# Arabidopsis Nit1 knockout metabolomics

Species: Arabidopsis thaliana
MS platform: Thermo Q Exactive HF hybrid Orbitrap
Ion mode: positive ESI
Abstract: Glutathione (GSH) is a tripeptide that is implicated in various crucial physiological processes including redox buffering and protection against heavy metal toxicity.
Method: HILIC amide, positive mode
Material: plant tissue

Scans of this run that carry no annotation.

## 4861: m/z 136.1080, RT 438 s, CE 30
MAIN PEAKS	72.081
OTHER PEAKS	70.065 101.042 119.053

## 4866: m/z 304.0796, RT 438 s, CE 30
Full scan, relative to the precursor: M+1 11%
MAIN PEAKS	304.079
OTHER PEAKS	76.016 76.021

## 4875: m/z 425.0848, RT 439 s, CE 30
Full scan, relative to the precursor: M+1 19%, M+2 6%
MAIN PEAKS	425.085
OTHER PEAKS	213.786

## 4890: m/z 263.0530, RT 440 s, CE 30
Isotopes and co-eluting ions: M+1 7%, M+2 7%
MAIN PEAKS	263.053
OTHER PEAKS	130.050 166.183

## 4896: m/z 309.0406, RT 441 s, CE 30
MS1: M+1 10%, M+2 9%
MAIN PEAKS	309.041
OTHER PEAKS	157.026 202.797 264.999 289.752

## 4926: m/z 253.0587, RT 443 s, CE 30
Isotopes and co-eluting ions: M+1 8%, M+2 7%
MAIN PEAKS	253.059
OTHER PEAKS	81.055 96.954 207.105

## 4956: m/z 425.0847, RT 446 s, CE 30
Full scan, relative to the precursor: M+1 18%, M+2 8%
MAIN PEAKS	425.085
OTHER PEAKS	58.914

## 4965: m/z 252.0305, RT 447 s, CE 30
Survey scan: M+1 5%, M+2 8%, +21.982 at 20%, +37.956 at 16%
MAIN PEAKS	252.030
OTHER PEAKS	63.005 63.009 214.627

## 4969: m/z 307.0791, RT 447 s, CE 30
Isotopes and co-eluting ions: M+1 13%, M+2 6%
MAIN PEAKS	307.079
OTHER PEAKS	214.347

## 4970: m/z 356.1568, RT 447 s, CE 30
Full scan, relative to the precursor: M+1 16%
MAIN PEAKS	194.104
OTHER PEAKS	356.157

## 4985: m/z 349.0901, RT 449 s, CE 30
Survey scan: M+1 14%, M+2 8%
MAIN PEAKS	349.090

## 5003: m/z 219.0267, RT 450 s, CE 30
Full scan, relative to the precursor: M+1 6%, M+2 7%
MAIN PEAKS	130.050 219.026
OTHER PEAKS	58.984 184.097

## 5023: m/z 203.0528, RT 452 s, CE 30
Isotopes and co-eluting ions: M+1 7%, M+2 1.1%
MAIN PEAKS	203.053
OTHER PEAKS	86.096 112.112 129.139

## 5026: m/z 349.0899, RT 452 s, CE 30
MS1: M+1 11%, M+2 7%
MAIN PEAKS	349.090

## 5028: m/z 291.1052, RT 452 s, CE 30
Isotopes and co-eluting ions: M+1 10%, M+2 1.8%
MAIN PEAKS	291.105
OTHER PEAKS	291.029 291.044 291.165 291.180

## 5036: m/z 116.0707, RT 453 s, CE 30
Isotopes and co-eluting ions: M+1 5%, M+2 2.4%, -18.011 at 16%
MAIN PEAKS	70.065 116.071

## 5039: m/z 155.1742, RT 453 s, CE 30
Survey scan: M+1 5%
MAIN PEAKS	87.044 155.174

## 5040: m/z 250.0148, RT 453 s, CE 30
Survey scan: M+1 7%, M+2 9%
MAIN PEAKS	250.015
OTHER PEAKS	74.914 142.027 146.951 232.119

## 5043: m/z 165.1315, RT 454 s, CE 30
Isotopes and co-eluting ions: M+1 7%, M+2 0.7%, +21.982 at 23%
MAIN PEAKS	165.131
OTHER PEAKS	85.029 103.039 105.110

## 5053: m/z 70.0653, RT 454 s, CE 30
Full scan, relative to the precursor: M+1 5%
MAIN PEAKS	70.065
OTHER PEAKS	68.050

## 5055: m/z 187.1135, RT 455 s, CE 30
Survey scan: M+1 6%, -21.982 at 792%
MAIN PEAKS	125.021 187.113

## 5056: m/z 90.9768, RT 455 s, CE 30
MAIN PEAKS	74.512 80.299 85.675

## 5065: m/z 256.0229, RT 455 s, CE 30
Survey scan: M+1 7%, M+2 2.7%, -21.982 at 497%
MAIN PEAKS	152.959
OTHER PEAKS	256.023

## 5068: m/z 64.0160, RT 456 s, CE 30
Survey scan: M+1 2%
MAIN PEAKS	50.832 50.991 52.249 52.336 52.633 53.019 53.336 54.067 54.088 55.622 56.617 59.371 61.129 61.884

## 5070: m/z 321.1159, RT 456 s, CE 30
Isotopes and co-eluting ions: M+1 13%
MAIN PEAKS	321.116
OTHER PEAKS	321.027 321.187 321.205

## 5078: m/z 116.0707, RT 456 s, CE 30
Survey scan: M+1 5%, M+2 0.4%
MAIN PEAKS	70.065
OTHER PEAKS	116.071

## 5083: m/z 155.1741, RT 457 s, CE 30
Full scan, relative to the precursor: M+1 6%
MAIN PEAKS	87.044 155.174

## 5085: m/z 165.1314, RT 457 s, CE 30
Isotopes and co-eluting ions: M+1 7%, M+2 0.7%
MAIN PEAKS	165.131
OTHER PEAKS	85.029 103.039 105.110

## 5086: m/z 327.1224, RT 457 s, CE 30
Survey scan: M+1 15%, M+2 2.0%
MAIN PEAKS	116.071 212.059
OTHER PEAKS	70.065 327.122

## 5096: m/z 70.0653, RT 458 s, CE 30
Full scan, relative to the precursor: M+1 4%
MAIN PEAKS	70.065
OTHER PEAKS	68.050

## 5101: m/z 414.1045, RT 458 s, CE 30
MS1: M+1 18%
MAIN PEAKS	234.041
OTHER PEAKS	116.071 126.053 130.977

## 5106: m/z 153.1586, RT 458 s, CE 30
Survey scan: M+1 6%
MAIN PEAKS	153.158
OTHER PEAKS	85.029

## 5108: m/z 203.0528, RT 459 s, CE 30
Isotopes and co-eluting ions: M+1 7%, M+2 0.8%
MAIN PEAKS	203.053

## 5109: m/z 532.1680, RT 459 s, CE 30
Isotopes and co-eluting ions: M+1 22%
MAIN PEAKS	234.041 321.116
OTHER PEAKS	130.977

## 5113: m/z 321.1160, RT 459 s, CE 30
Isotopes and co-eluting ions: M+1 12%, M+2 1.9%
MAIN PEAKS	321.116
OTHER PEAKS	321.026 321.186 321.205

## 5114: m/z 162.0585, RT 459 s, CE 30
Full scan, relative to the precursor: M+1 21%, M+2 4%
MAIN PEAKS	55.055 98.060
OTHER PEAKS	55.018 65.006 69.034 70.065 84.045 97.029 116.071 119.053 144.066 162.059

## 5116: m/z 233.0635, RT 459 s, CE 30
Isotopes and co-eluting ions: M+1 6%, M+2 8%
MAIN PEAKS	233.064
OTHER PEAKS	86.097 215.053

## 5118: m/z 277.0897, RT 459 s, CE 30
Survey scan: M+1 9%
MAIN PEAKS	277.090

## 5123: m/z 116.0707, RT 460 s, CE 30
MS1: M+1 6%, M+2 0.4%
MAIN PEAKS	70.065 116.071

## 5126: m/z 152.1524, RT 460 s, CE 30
MAIN PEAKS	152.152
OTHER PEAKS	65.109 66.116 67.123

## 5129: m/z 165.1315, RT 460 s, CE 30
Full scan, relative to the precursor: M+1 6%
MAIN PEAKS	165.131
OTHER PEAKS	85.028 103.039 105.110

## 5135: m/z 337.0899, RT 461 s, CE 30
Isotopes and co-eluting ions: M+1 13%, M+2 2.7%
MAIN PEAKS	337.090
OTHER PEAKS	215.318

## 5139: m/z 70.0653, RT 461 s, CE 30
MAIN PEAKS	70.065
OTHER PEAKS	68.050

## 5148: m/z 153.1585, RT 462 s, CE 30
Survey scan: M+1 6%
MAIN PEAKS	153.159
OTHER PEAKS	66.116 68.130

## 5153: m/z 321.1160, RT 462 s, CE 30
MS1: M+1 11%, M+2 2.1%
MAIN PEAKS	321.116
OTHER PEAKS	213.974

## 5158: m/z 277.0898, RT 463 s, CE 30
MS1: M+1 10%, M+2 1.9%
MAIN PEAKS	277.090
OTHER PEAKS	216.779

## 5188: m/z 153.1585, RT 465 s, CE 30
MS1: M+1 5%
MAIN PEAKS	153.159
OTHER PEAKS	66.116 68.130

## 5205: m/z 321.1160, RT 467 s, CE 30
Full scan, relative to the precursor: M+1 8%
MAIN PEAKS	321.116

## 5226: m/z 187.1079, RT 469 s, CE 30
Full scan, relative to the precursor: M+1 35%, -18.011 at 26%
MAIN PEAKS	70.065 187.108
OTHER PEAKS	113.000

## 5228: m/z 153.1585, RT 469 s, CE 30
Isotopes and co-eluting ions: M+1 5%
MAIN PEAKS	153.158
OTHER PEAKS	153.066 153.103 153.188

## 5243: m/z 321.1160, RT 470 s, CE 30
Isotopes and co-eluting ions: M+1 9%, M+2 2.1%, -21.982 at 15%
MAIN PEAKS	321.116
OTHER PEAKS	321.027 321.203
